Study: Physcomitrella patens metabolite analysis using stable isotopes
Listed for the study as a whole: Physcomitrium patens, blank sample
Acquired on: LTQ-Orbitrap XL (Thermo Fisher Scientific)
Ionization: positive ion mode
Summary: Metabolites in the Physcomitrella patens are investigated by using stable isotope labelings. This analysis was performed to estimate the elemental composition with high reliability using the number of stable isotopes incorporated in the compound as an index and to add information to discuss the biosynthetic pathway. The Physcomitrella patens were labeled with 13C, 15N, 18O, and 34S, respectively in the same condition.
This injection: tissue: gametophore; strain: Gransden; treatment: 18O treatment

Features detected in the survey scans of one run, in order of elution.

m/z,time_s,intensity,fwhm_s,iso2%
295.969,276,2.1e4,7,-
353.947,276,2.0e4,7,-
110.016,276,2.0e4,5,-
110.001,276,1.9e4,7,-
140.526,276,1.9e4,9,-
339.967,276,1.8e4,5,-
244.947,276,1.8e4,9,-
188.986,276,1.8e4,9,-
286.958,276,1.6e4,7,-
110.003,276,1.6e4,12,-
153.948,278,1.4e5,10,-
151.033,278,1.4e5,10,-
105.003,278,1.3e5,9,11
122.532,278,1.3e5,17,-
272.942,278,1.2e5,9,10
187.082,278,8.4e4,14,11
181.988,278,7.8e4,7,-
308.955,278,7.4e4,9,-
151.039,278,7.4e4,12,107
267.929,278,6.9e4,9,-
140.962,278,5.6e4,12,-
130.522,278,5.0e4,9,-
151.030,278,4.8e4,9,-
143.997,278,3.7e4,12,-
151.041,278,3.2e4,12,-
102.536,278,2.9e4,9,-
279.911,278,2.9e4,7,-
150.494,278,2.6e4,7,-
248.157,278,2.4e4,17,-
151.052,278,1.9e4,12,-
269.949,278,1.9e4,7,-
161.011,278,1.8e4,12,-
254.942,278,1.8e4,7,-
170.066,278,1.8e4,9,-
283.941,278,1.7e4,7,-
141.959,280,1.3e5,23,-
162.563,280,4.3e4,17,-
126.937,280,2.5e4,10,-
119.076,280,2.1e4,12,-
123.531,280,1.8e4,17,-
